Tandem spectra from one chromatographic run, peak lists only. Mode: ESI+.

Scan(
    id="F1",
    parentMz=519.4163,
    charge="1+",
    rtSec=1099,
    peaks={389.3027: 16, 443.3078: 24, 445.3248: 19, 459.2192: 53, 460.0741: 21, 461.1991: 82, 462.2839: 17, 483.2030: 29, 501.2821: 100, 502.3878: 47}
)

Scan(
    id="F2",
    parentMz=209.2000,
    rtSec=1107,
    peaks={139.1483: 36, 149.1216: 77, 151.1582: 8, 152.1786: 20, 153.1954: 16, 163.1904: 11, 167.1655: 41, 181.1790: 8, 182.2358: 63, 191.0405: 100}
)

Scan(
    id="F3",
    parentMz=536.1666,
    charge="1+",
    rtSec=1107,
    peaks={147.0661: 15, 149.0453: 43, 221.0850: 14, 281.0520: 100, 299.0625: 60, 326.9667: 13, 341.0187: 16, 344.9772: 15, 359.0298: 10, 415.0379: 49}
)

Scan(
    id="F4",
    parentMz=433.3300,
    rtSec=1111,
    peaks={85.1066: 46, 127.0832: 72, 141.1130: 83, 149.0466: 22, 275.0484: 100, 289.0650: 96, 293.1458: 28, 307.1712: 22, 415.3900: 23, 416.2507: 21}
)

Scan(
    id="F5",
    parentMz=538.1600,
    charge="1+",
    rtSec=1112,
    peaks={147.0661: 27, 149.0453: 77, 281.0520: 92, 282.0524: 44, 283.0493: 100, 299.0623: 54, 300.0630: 26, 301.0602: 62, 346.9749: 21, 417.0356: 91}
)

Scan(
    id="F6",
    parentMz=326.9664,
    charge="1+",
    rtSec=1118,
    peaks={98.9845: 1, 105.0342: 1, 133.0866: 1, 137.0239: 2, 197.0796: 1, 215.0710: 9, 249.1469: 1, 294.0885: 1, 311.9424: 1, 326.9661: 100}
)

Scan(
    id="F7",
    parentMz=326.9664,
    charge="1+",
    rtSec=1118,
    peaks={133.1296: 48, 137.0016: 19, 177.1782: 34, 181.1703: 21, 239.1652: 31, 251.0038: 50, 267.1551: 57, 269.1486: 23, 283.1883: 31, 309.1531: 100}
)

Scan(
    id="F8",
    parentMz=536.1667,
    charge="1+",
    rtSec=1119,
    peaks={147.0662: 15, 149.0454: 42, 221.0851: 13, 223.0645: 10, 281.0521: 100, 299.0627: 59, 326.9669: 12, 341.0189: 14, 344.9775: 15, 415.0381: 45}
)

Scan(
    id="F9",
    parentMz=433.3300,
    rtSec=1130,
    peaks={127.1528: 67, 141.1394: 74, 149.0100: 22, 275.0602: 100, 289.1269: 95, 293.1069: 28, 307.1670: 22, 373.2095: 8, 415.2760: 24, 416.2527: 22}
)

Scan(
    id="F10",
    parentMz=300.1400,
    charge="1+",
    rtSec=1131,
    peaks={176.1488: 5, 199.1335: 8, 212.0809: 8, 240.7348: 15, 242.2389: 6, 258.2682: 10, 264.1551: 6, 265.3174: 7, 282.1719: 44, 283.2115: 100}
)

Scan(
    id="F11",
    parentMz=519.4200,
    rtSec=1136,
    peaks={371.2770: 20, 387.2641: 20, 389.2949: 25, 431.2275: 17, 445.4394: 30, 459.3676: 30, 460.3008: 21, 461.1911: 66, 501.3045: 100, 502.3521: 23}
)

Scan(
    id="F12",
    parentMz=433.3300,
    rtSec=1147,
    peaks={85.0845: 40, 99.0830: 19, 127.0571: 63, 141.1022: 73, 149.0889: 19, 275.2322: 93, 289.0629: 100, 293.1938: 19, 307.2151: 17, 416.1798: 17}
)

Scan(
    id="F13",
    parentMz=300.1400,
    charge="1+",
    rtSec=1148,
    peaks={132.9075: 6, 168.0958: 6, 237.1493: 6, 240.1818: 36, 241.1318: 11, 242.2170: 10, 254.1872: 7, 256.0443: 8, 282.0385: 32, 283.1035: 100}
)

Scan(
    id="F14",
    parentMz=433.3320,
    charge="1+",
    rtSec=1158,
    peaks={85.1129: 46, 127.0638: 66, 141.0761: 85, 148.9758: 27, 275.1337: 100, 289.0551: 99, 293.2102: 24, 307.1447: 23, 415.2669: 15, 416.1742: 22}
)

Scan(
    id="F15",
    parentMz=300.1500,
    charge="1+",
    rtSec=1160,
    peaks={215.0777: 1, 240.1373: 2, 241.1178: 3, 242.1873: 2, 258.8878: 1, 264.1350: 1, 265.2395: 1, 281.9960: 6, 283.1599: 17, 300.1498: 100}
)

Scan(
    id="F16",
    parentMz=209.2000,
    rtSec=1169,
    peaks={113.0722: 5, 124.0944: 8, 139.1191: 36, 149.0187: 81, 152.1682: 21, 153.1685: 18, 166.1860: 9, 167.1285: 47, 182.2164: 58, 191.0665: 100}
)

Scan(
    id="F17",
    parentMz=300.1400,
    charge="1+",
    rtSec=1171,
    peaks={139.9749: 4, 167.0262: 4, 226.0626: 5, 227.2603: 4, 240.2428: 5, 241.0411: 6, 245.1396: 5, 265.2751: 5, 282.1958: 38, 283.1271: 100}
)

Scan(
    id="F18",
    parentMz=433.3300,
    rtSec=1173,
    peaks={85.1123: 43, 127.0958: 68, 141.1461: 72, 148.9839: 20, 275.0590: 100, 289.1053: 91, 293.2094: 23, 307.1806: 21, 415.2639: 17, 416.2518: 19}
)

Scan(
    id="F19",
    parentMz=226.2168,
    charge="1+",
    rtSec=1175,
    peaks={86.0807: 100, 100.1316: 74, 123.1419: 18, 126.1117: 8, 140.1013: 7, 141.1462: 49, 166.1884: 63, 169.2123: 10, 208.1591: 60, 209.1489: 20}
)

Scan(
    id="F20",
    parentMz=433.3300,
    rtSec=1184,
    peaks={99.0754: 19, 127.1308: 84, 141.1394: 88, 149.0408: 26, 275.0679: 100, 289.1523: 96, 293.2459: 29, 307.1630: 29, 415.3082: 17, 416.2025: 28}
)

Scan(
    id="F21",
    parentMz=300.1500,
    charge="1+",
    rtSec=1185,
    peaks={168.1002: 8, 225.1269: 8, 240.0302: 10, 241.0364: 17, 254.2817: 7, 255.2610: 11, 258.1075: 10, 263.9831: 11, 282.1320: 77, 283.2253: 100}
)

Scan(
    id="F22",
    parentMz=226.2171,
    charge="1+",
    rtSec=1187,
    peaks={72.1014: 13, 123.1352: 26, 125.0490: 9, 141.1441: 83, 166.1106: 96, 184.1985: 19, 193.1678: 9, 198.2512: 10, 208.1842: 100, 209.2689: 37}
)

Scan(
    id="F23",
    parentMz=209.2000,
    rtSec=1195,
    peaks={113.0997: 4, 124.1636: 6, 139.1264: 26, 149.0381: 57, 151.1296: 5, 163.1237: 7, 166.2110: 11, 167.0366: 36, 182.1295: 51, 191.0845: 100}
)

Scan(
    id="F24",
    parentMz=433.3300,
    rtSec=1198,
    peaks={85.0902: 42, 99.0910: 15, 127.1051: 66, 141.1022: 67, 149.0550: 17, 275.1519: 83, 289.0963: 100, 293.2754: 28, 307.2506: 24, 416.2829: 19}
)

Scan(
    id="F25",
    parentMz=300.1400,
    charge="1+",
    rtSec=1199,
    peaks={212.1827: 8, 225.2014: 8, 229.2168: 6, 240.1509: 9, 241.0585: 17, 254.1400: 11, 256.2518: 6, 264.2372: 6, 282.3157: 29, 283.1636: 100}
)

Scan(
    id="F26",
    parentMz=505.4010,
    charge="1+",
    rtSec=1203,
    peaks={329.2677: 11, 420.9525: 10, 433.2044: 8, 445.1247: 25, 446.2207: 11, 447.1993: 14, 487.2175: 37, 488.3516: 16, 496.8066: 100, 497.4301: 44}
)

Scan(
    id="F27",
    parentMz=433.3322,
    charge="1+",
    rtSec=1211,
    peaks={85.0774: 40, 99.0769: 17, 127.0593: 64, 141.1204: 65, 149.0669: 18, 275.0712: 92, 289.0632: 100, 293.1304: 24, 415.1673: 18, 416.2017: 22}
)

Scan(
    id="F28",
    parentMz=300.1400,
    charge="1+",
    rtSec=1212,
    peaks={114.0679: 9, 179.0715: 7, 240.0607: 8, 240.9739: 12, 242.1432: 14, 254.1573: 9, 265.2202: 11, 272.0819: 10, 282.1610: 57, 283.1013: 100}
)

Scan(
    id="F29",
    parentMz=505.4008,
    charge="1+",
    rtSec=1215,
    peaks={411.4195: 7, 417.2473: 7, 420.9004: 15, 445.0130: 16, 446.0275: 8, 447.1930: 19, 487.4292: 36, 488.3431: 17, 496.8385: 100, 497.5148: 41}
)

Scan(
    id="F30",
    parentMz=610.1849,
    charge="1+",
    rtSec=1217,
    peaks={149.0453: 14, 221.0850: 31, 239.0957: 8, 266.9998: 11, 281.0521: 21, 285.0106: 20, 299.0625: 13, 355.0708: 100, 400.9857: 16, 415.0380: 11}
)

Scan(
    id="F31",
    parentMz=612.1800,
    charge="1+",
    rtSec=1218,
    peaks={149.0452: 20, 221.0849: 36, 223.0813: 14, 281.0520: 18, 285.0105: 18, 287.0076: 14, 355.0709: 60, 356.0716: 37, 357.0687: 100, 402.9836: 18}
)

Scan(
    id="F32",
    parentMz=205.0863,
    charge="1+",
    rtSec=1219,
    peaks={93.9984: 8, 97.9392: 7, 135.0810: 10, 147.0039: 10, 159.0837: 9, 159.1170: 18, 163.1126: 19, 177.1273: 11, 205.0866: 100}
)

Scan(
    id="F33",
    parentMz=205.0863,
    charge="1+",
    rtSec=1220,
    peaks={121.0851: 2, 145.0963: 11, 148.9984: 100, 159.1485: 6, 161.1967: 8, 163.1725: 13, 163.9958: 3, 177.1634: 7, 187.1936: 30, 188.1986: 2}
)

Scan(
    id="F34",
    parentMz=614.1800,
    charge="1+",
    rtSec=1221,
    peaks={221.0851: 25, 223.0814: 27, 283.0493: 21, 287.0075: 20, 355.0712: 18, 356.0714: 24, 357.0685: 100, 358.0691: 42, 359.0665: 61, 404.9820: 16}
)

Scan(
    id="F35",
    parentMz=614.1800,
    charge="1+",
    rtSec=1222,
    peaks={221.1876: 3, 283.0174: 4, 355.0568: 17, 356.0642: 25, 357.0926: 100, 358.0365: 42, 359.0344: 63, 373.1815: 4, 581.0793: 11, 597.3218: 21}
)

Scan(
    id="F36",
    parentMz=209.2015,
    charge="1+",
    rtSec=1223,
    peaks={100.1242: 17, 139.1107: 34, 149.0237: 64, 152.1971: 24, 153.2010: 8, 166.1906: 11, 167.0486: 36, 182.2188: 53, 191.0492: 100, 192.1398: 15}
)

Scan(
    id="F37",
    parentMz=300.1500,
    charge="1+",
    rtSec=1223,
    peaks={111.1257: 7, 168.0982: 7, 200.1427: 8, 240.0786: 17, 241.0341: 9, 242.1002: 6, 258.1514: 6, 272.3103: 6, 282.2783: 26, 283.2223: 100}
)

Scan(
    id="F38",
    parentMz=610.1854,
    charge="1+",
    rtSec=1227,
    peaks={149.0453: 15, 221.0849: 32, 239.0957: 9, 266.9997: 12, 281.0520: 21, 285.0106: 20, 299.0624: 12, 355.0708: 100, 400.9855: 16, 415.0377: 11}
)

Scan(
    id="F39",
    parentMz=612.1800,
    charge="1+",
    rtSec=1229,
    peaks={149.0451: 21, 221.0850: 35, 223.0813: 16, 281.0522: 17, 285.0104: 16, 287.0083: 15, 355.0707: 61, 356.0715: 39, 357.0687: 100, 402.9835: 21}
)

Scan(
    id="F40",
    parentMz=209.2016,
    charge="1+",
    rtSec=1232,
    peaks={124.1533: 12, 139.1683: 42, 149.0382: 83, 151.0436: 6, 152.1178: 21, 153.1181: 14, 163.1674: 10, 167.0844: 53, 182.1911: 58, 191.0563: 100}
)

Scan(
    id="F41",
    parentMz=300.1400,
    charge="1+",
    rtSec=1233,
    peaks={171.1122: 5, 196.2500: 6, 214.9080: 5, 223.0653: 6, 239.9253: 9, 241.0207: 12, 245.0526: 9, 254.2198: 9, 282.0067: 44, 283.1926: 100}
)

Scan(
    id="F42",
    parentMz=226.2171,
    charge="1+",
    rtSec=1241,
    peaks={86.0915: 100, 100.0759: 83, 141.0673: 61, 166.1075: 61, 167.1437: 47, 169.2145: 6, 184.1957: 14, 185.1017: 7, 208.2503: 55, 209.1395: 15}
)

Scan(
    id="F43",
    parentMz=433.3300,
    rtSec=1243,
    peaks={85.1101: 46, 99.0873: 17, 127.0834: 68, 141.0788: 71, 149.0581: 24, 275.0607: 100, 289.0971: 94, 293.2212: 28, 307.1794: 28, 416.1651: 25}
)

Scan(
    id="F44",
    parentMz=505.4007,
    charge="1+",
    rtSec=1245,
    peaks={283.1676: 9, 420.9836: 13, 445.2527: 28, 447.2579: 27, 469.1369: 12, 470.2106: 14, 487.2874: 67, 488.2502: 40, 496.8152: 100, 497.4734: 67}
)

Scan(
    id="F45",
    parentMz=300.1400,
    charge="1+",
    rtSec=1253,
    peaks={197.0997: 5, 222.2173: 7, 240.1364: 14, 241.0223: 12, 245.1739: 5, 258.1567: 12, 259.1948: 6, 268.2487: 7, 282.2854: 46, 283.2470: 100}
)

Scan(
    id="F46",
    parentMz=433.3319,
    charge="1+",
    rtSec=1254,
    peaks={85.1037: 43, 127.0723: 71, 141.1062: 88, 148.9621: 19, 275.1170: 93, 289.0658: 100, 293.2286: 24, 307.1562: 26, 415.2806: 23, 416.1915: 24}
)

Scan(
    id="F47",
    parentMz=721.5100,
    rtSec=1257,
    peaks={403.4301: 44, 455.4267: 45, 519.6263: 42, 601.5258: 48, 621.0599: 44, 622.4151: 44, 636.1039: 53, 661.6072: 62, 663.4696: 94, 703.6223: 100}
)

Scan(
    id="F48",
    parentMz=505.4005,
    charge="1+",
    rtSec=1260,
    peaks={320.1280: 9, 420.0454: 12, 421.0376: 12, 445.2797: 20, 446.1881: 10, 447.3132: 33, 487.2332: 49, 488.3310: 35, 496.8112: 100, 497.4223: 33}
)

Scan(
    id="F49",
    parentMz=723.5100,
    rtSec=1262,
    peaks={335.2636: 5, 607.1816: 9, 637.8978: 9, 638.9971: 5, 663.4017: 56, 664.4656: 77, 665.3492: 10, 704.5081: 6, 705.4835: 100, 706.4550: 84}
)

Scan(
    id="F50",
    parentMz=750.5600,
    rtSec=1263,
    peaks={663.5400: 100, 665.3214: 80, 669.2060: 35, 690.3585: 22, 691.4517: 44, 692.4705: 50, 693.3449: 27, 715.4156: 24, 732.6451: 71, 733.7242: 32}
)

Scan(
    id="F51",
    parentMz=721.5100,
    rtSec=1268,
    peaks={387.1603: 29, 465.2293: 37, 591.3441: 22, 636.0453: 60, 658.3380: 22, 661.4190: 87, 663.4470: 61, 685.4248: 37, 703.3466: 100, 704.2948: 68}
)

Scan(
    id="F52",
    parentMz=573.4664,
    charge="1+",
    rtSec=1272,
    peaks={97.0699: 32, 181.0851: 43, 190.9462: 33, 270.2448: 43, 274.9570: 33, 371.1689: 38, 383.2090: 33, 552.1703: 32, 554.3528: 100, 556.4283: 32}
)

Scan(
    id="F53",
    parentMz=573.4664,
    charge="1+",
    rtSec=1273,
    peaks={371.2223: 19, 443.2893: 24, 485.2641: 19, 489.1353: 27, 513.2181: 45, 514.1534: 30, 515.2636: 38, 555.3888: 100, 556.4647: 76, 564.6620: 34}
)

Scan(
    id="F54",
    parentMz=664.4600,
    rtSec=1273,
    peaks={440.2087: 5, 495.2675: 29, 496.2706: 74, 551.3300: 24, 552.3331: 100, 607.3925: 6, 608.3959: 51, 629.5368: 4, 647.5479: 8, 664.4591: 8}
)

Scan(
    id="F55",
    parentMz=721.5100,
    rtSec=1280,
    peaks={357.1088: 98, 481.3379: 100}
)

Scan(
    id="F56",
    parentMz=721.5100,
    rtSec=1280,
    peaks={591.2764: 40, 636.2741: 28, 637.0029: 43, 647.0140: 25, 661.3206: 62, 662.3606: 25, 663.3178: 46, 685.3842: 30, 703.3456: 100, 704.4509: 45}
)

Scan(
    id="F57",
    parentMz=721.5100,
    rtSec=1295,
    peaks={549.2148: 16, 591.3707: 19, 636.3823: 65, 661.5012: 75, 663.4586: 32, 685.4818: 30, 691.4208: 18, 703.3644: 100, 704.4331: 38, 706.8801: 37}
)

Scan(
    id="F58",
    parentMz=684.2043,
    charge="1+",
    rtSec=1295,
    peaks={149.0454: 27, 221.0851: 43, 225.0437: 26, 281.0522: 18, 285.0108: 18, 341.0189: 100, 355.0711: 57, 359.0298: 62, 400.9858: 16, 429.0901: 29}
)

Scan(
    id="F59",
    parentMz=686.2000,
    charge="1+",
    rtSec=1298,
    peaks={149.0453: 45, 221.0849: 68, 341.0186: 95, 342.0190: 53, 343.0166: 100, 355.0708: 57, 357.0691: 61, 359.0297: 64, 361.0269: 67, 431.0884: 50}
)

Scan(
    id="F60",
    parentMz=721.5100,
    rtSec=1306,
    peaks={469.4555: 2, 591.3560: 4, 636.3871: 7, 661.4055: 9, 663.4487: 7, 685.6093: 4, 702.8391: 5, 703.7703: 7, 704.6246: 3, 721.5170: 100}
)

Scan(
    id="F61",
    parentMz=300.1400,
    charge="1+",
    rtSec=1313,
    peaks={195.2274: 12, 240.1501: 18, 240.9937: 24, 243.1021: 8, 245.0203: 9, 254.9803: 12, 256.0936: 10, 263.9772: 16, 282.2640: 66, 283.2029: 100}
)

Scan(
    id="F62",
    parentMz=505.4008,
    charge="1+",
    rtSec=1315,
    peaks={421.2129: 7, 445.2385: 19, 446.4959: 12, 447.3000: 11, 461.2849: 6, 469.4074: 9, 487.4173: 27, 488.4225: 16, 496.8499: 100, 497.4849: 37}
)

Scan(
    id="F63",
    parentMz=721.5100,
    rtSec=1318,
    peaks={98.0663: 63, 146.1469: 65, 157.8015: 97, 237.7329: 64, 371.1648: 100, 403.4348: 65, 469.9338: 72, 471.5248: 70, 646.4204: 75, 693.1894: 81}
)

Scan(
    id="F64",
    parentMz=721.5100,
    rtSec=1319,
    peaks={533.6667: 32, 595.5184: 27, 633.4315: 26, 636.4184: 64, 661.2858: 91, 663.2171: 82, 685.7299: 48, 702.8873: 34, 703.5202: 100, 704.4551: 68}
)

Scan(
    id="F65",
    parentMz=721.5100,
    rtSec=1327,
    peaks={591.3873: 4, 636.4027: 7, 637.2034: 4, 647.4401: 4, 661.4211: 11, 663.5356: 5, 685.3768: 8, 703.3646: 16, 704.4635: 5, 721.5122: 100}
)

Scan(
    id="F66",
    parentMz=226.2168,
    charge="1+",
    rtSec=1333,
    peaks={86.1146: 100, 123.1255: 32, 166.1112: 54, 167.1866: 51, 168.1668: 37, 169.2204: 9, 180.1427: 10, 198.2175: 6, 208.1379: 43, 209.1816: 11}
)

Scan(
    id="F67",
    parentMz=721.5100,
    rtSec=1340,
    peaks={591.4033: 29, 636.4762: 98, 637.2435: 25, 661.2366: 90, 661.9939: 28, 663.3286: 72, 685.4184: 54, 702.6927: 38, 703.5762: 100, 704.4858: 57}
)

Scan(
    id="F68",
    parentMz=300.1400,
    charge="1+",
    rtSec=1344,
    peaks={183.2058: 11, 194.1235: 6, 237.2221: 7, 240.1184: 16, 241.1481: 13, 244.2871: 5, 246.1782: 5, 265.2396: 10, 282.0680: 41, 283.2031: 100}
)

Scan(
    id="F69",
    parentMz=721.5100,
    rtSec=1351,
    peaks={591.3170: 7, 636.4302: 4, 637.1942: 5, 661.4117: 8, 663.3643: 9, 685.2618: 6, 702.9539: 6, 703.6161: 11, 704.4760: 8, 721.5163: 100}
)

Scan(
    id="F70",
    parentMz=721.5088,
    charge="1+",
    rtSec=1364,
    peaks={373.2336: 2, 591.4071: 3, 636.3866: 10, 661.5944: 6, 663.3217: 6, 677.3633: 3, 685.4677: 3, 703.6112: 11, 704.6973: 4, 721.5128: 100}
)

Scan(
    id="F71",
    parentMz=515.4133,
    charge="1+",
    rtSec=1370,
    peaks={115.0061: 2, 142.9911: 10, 161.0568: 1, 329.2043: 100, 347.1982: 12, 498.3558: 1}
)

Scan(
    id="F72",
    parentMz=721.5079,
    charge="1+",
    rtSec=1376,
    peaks={636.3160: 76, 637.0729: 24, 647.3395: 28, 658.6072: 30, 661.5010: 94, 663.3366: 73, 685.3875: 33, 702.8425: 52, 703.6011: 100, 704.5529: 54}
)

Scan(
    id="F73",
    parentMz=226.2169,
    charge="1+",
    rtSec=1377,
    peaks={100.1202: 100, 123.1369: 16, 141.0542: 53, 150.1941: 11, 166.0858: 62, 167.1812: 65, 169.1514: 9, 184.2017: 14, 208.1596: 52, 209.2195: 9}
)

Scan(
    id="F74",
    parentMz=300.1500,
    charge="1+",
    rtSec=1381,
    peaks={168.0532: 10, 240.2208: 29, 241.0989: 11, 242.2215: 7, 243.1318: 8, 259.1478: 15, 265.2097: 12, 272.1138: 7, 282.3328: 80, 283.1663: 100}
)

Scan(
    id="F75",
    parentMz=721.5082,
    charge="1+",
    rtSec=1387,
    peaks={469.5419: 36, 605.1989: 28, 636.2236: 72, 637.1642: 45, 661.5046: 79, 663.3774: 98, 685.4794: 42, 703.1510: 100, 703.9247: 32, 704.6201: 48}
)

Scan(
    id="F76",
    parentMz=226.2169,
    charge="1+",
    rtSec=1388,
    peaks={72.0808: 16, 100.1235: 100, 123.1530: 14, 140.1833: 13, 141.0752: 52, 150.1602: 17, 166.0002: 59, 167.1747: 60, 184.1078: 11, 208.1032: 35}
)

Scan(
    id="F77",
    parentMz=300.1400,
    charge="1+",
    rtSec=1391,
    peaks={154.1184: 4, 168.1697: 4, 212.2283: 5, 215.0275: 4, 240.2195: 7, 241.1663: 10, 265.1245: 5, 270.0156: 8, 282.1209: 43, 283.2007: 100}
)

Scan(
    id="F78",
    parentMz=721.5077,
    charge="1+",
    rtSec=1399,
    peaks={631.5144: 20, 636.2234: 50, 647.4338: 25, 661.3782: 75, 663.3101: 53, 685.5765: 50, 689.4332: 21, 702.5691: 20, 703.5150: 100, 704.4451: 46}
)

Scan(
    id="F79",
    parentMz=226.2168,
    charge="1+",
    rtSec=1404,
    peaks={86.1097: 100, 123.1593: 17, 141.1069: 61, 141.8986: 3, 165.1982: 6, 166.1447: 68, 180.1882: 4, 182.2054: 4, 208.1349: 47, 209.2476: 10}
)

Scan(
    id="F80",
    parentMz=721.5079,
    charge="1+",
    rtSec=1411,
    peaks={633.4384: 13, 636.2844: 21, 637.0077: 22, 647.3040: 16, 661.2554: 55, 662.3679: 23, 663.4293: 43, 685.5273: 16, 703.5040: 100, 704.5195: 28}
)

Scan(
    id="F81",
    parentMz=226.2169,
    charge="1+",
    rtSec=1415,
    peaks={141.1446: 91, 141.9761: 6, 155.1946: 13, 166.1464: 100, 180.2107: 6, 182.1782: 6, 185.0045: 6, 198.1943: 6, 208.1434: 58, 209.1979: 19}
)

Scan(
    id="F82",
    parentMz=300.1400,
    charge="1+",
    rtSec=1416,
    peaks={139.0966: 13, 168.1126: 16, 226.0809: 10, 236.2673: 11, 240.1277: 33, 242.1888: 29, 243.1740: 16, 258.2305: 15, 264.1580: 30, 283.2025: 100}
)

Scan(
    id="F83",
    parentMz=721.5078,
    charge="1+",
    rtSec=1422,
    peaks={636.3453: 6, 637.0861: 3, 660.6011: 3, 661.4548: 7, 663.4351: 7, 686.2766: 3, 702.9537: 4, 703.6334: 10, 704.6536: 6, 721.5052: 100}
)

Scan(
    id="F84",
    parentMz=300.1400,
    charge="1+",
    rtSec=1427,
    peaks={226.2559: 4, 240.1687: 13, 241.0629: 15, 242.1194: 6, 245.1533: 7, 254.2155: 6, 257.0706: 5, 258.0569: 8, 282.1630: 64, 283.2034: 100}
)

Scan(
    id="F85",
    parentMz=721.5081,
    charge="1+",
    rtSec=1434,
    peaks={118.0497: 78, 176.2201: 90, 231.0635: 96, 242.9807: 82, 306.7787: 90, 371.1702: 100, 376.3896: 83, 544.1769: 78, 646.9863: 88, 676.2136: 96}
)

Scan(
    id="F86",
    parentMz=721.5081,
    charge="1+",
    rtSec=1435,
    peaks={575.1735: 18, 636.0565: 72, 661.4699: 72, 662.5124: 18, 663.5162: 66, 685.3618: 36, 686.2078: 35, 702.7701: 28, 703.6522: 100, 704.6584: 52}
)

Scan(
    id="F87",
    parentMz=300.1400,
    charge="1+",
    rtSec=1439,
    peaks={95.0777: 14, 150.9452: 9, 214.9030: 21, 226.1637: 7, 240.1144: 17, 241.0948: 19, 242.0378: 9, 281.1868: 18, 282.2978: 64, 283.2351: 100}
)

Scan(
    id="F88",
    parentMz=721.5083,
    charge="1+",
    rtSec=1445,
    peaks={595.4672: 18, 636.2936: 39, 637.0782: 19, 661.3976: 44, 663.3600: 40, 677.3658: 20, 685.4122: 41, 702.8467: 39, 703.6779: 100, 704.6830: 36}
)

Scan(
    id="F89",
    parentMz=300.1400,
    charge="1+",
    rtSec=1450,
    peaks={212.2321: 16, 226.1514: 11, 240.2050: 15, 242.0397: 11, 244.2668: 9, 258.1449: 13, 264.1702: 8, 272.1252: 9, 282.1530: 77, 283.1467: 100}
)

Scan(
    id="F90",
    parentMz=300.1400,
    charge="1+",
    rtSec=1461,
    peaks={200.1659: 11, 201.0696: 10, 240.2400: 29, 240.9940: 9, 254.1104: 12, 258.2661: 8, 259.0993: 10, 264.2475: 18, 282.2256: 61, 283.1716: 100}
)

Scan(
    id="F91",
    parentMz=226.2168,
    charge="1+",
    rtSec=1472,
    peaks={72.0126: 10, 86.0954: 95, 100.0853: 100, 141.1286: 56, 150.1740: 9, 166.1252: 71, 167.1775: 63, 180.1165: 11, 208.2250: 31, 226.2178: 60}
)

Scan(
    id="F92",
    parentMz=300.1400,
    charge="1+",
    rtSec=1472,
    peaks={156.1124: 16, 190.2446: 11, 200.1167: 10, 220.1717: 10, 240.1427: 11, 241.0676: 55, 258.1072: 16, 264.1965: 18, 282.0812: 81, 283.2087: 100}
)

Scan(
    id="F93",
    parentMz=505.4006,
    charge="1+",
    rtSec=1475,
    peaks={252.9733: 6, 417.1328: 6, 420.1581: 6, 443.2014: 7, 445.1360: 7, 446.0527: 6, 447.1790: 15, 487.4446: 22, 488.3522: 11, 496.9953: 100}
)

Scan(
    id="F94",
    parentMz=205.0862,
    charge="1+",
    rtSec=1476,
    peaks={176.9606: 12, 205.0865: 100}
)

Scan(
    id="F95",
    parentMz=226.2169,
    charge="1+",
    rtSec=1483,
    peaks={100.1145: 100, 123.1572: 19, 141.1685: 64, 150.1669: 8, 155.1728: 9, 166.0970: 67, 167.2055: 65, 184.1404: 7, 208.1156: 37, 209.2195: 21}
)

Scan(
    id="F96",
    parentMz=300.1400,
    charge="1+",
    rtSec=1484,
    peaks={200.1296: 10, 208.1093: 14, 240.1259: 27, 241.0202: 17, 244.2413: 12, 245.1565: 9, 253.1133: 12, 256.8928: 13, 282.2796: 62, 283.2010: 100}
)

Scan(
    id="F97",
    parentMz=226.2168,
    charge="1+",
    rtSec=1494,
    peaks={100.1273: 100, 140.1050: 11, 141.1695: 40, 155.1960: 8, 166.1252: 56, 167.1760: 49, 184.1587: 6, 185.0497: 4, 208.1682: 26, 209.2319: 9}
)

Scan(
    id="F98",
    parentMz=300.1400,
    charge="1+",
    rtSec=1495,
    peaks={129.0585: 7, 223.1418: 8, 225.2716: 21, 232.0039: 13, 236.0966: 8, 237.1860: 14, 240.1950: 45, 253.2499: 12, 282.2675: 76, 283.2427: 100}
)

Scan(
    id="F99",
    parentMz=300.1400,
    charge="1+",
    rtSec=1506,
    peaks={168.1453: 12, 172.9258: 8, 184.0613: 8, 240.1113: 23, 241.0245: 13, 241.8879: 11, 245.1169: 11, 264.2942: 17, 282.2432: 55, 283.1432: 100}
)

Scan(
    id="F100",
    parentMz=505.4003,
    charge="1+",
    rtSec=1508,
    peaks={253.0732: 15, 421.0216: 6, 445.1706: 7, 447.1985: 15, 469.2761: 5, 470.3189: 6, 487.3830: 23, 488.3247: 8, 496.8335: 100, 505.4077: 62}
)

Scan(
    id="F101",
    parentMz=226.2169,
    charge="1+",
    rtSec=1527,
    peaks={100.1227: 100, 140.1822: 7, 141.1458: 44, 166.0868: 73, 167.1769: 64, 168.1907: 30, 169.1718: 6, 185.1102: 6, 208.1409: 40, 209.1748: 12}
)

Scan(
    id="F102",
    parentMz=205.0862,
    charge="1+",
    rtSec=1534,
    peaks={204.1737: 6, 205.0866: 32, 205.1226: 47, 205.1520: 15, 205.1706: 100, 205.1971: 9}
)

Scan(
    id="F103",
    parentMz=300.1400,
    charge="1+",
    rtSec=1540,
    peaks={214.9188: 13, 236.8302: 13, 240.2766: 21, 241.0540: 12, 242.0193: 13, 245.1210: 14, 265.2130: 12, 269.2279: 11, 282.3015: 51, 283.1041: 100}
)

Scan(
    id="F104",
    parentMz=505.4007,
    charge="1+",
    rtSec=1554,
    peaks={252.9769: 28, 420.2843: 5, 420.9779: 5, 445.4469: 9, 446.4596: 8, 447.1211: 6, 487.3155: 23, 488.1123: 14, 496.9405: 100, 505.4043: 88}
)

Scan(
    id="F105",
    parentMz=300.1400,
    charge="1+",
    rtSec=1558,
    peaks={106.0234: 18, 168.0731: 7, 216.2634: 7, 240.1521: 23, 241.9325: 6, 245.0741: 10, 254.1614: 13, 257.9543: 20, 282.1424: 61, 283.1790: 100}
)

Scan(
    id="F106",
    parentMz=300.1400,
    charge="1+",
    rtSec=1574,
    peaks={170.0513: 11, 187.1655: 12, 216.2540: 8, 240.2941: 12, 241.1142: 43, 245.1693: 16, 271.0033: 12, 272.2777: 8, 282.2643: 38, 283.2536: 100}
)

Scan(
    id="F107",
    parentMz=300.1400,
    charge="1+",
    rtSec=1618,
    peaks={97.0923: 2, 152.1559: 2, 213.2736: 1, 240.1785: 3, 242.1705: 2, 255.1446: 2, 258.1814: 2, 282.2582: 8, 283.0942: 5, 300.1392: 100}
)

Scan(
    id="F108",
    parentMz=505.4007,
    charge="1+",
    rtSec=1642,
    peaks={253.0816: 28, 269.0758: 10, 370.3912: 7, 445.3028: 17, 447.3601: 14, 469.3683: 7, 487.2483: 29, 488.2370: 12, 496.8912: 100, 505.3998: 82}
)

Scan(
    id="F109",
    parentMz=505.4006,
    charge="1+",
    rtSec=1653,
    peaks={253.0088: 16, 267.1491: 5, 269.0622: 6, 392.1588: 6, 421.0982: 7, 445.2162: 8, 447.2762: 11, 487.3641: 24, 488.4832: 21, 496.9998: 100}
)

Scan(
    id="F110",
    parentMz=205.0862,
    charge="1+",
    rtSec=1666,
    peaks={204.0816: 3, 204.1758: 7, 205.0568: 3, 205.0650: 3, 205.0868: 27, 205.1232: 27, 205.1484: 22, 205.1705: 100, 205.1945: 6}
)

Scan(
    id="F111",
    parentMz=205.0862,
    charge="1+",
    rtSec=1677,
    peaks={177.0960: 27, 205.0867: 100}
)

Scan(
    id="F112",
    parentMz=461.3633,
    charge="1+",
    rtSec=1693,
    peaks={85.0785: 42, 99.1076: 46, 141.0952: 78, 148.9708: 10, 155.1406: 61, 289.0978: 100, 303.0616: 98, 307.1507: 39, 321.2199: 34, 443.3342: 7}
)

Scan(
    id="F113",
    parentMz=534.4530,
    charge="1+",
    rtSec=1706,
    peaks={186.0015: 27, 385.1676: 39, 449.1621: 41, 474.1235: 37, 475.1598: 42, 476.1731: 33, 477.0724: 25, 499.3035: 25, 516.4167: 66, 517.2719: 100}
)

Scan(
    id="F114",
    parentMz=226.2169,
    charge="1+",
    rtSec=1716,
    peaks={72.0955: 13, 100.1183: 100, 123.0719: 24, 150.1632: 10, 154.1273: 7, 166.1466: 90, 167.2015: 80, 184.1893: 13, 208.0803: 36, 209.2461: 11}
)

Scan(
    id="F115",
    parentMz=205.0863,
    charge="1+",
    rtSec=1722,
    peaks={139.9304: 14, 205.0862: 100}
)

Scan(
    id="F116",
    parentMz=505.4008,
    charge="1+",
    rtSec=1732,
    peaks={371.2752: 5, 403.4259: 5, 445.2220: 15, 447.2244: 21, 460.7459: 4, 469.1749: 4, 486.5647: 5, 487.3417: 25, 488.2686: 19, 497.0375: 100}
)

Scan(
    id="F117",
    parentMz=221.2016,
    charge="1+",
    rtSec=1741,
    peaks={133.0176: 18, 161.1279: 57, 162.1247: 29, 165.0811: 18, 177.0750: 18, 179.1721: 11, 180.1122: 14, 193.2306: 23, 203.1920: 100, 204.2316: 36}
)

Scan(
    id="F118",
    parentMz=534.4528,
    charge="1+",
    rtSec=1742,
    peaks={186.1147: 40, 385.2518: 48, 474.1704: 33, 475.2786: 32, 476.2406: 41, 477.2953: 67, 498.3743: 23, 516.3329: 53, 517.2999: 100, 525.2849: 35}
)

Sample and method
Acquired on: LTQ Velos ETD
This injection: method: lipidomics LC-MS/MS positive mode; run type: blank
Study: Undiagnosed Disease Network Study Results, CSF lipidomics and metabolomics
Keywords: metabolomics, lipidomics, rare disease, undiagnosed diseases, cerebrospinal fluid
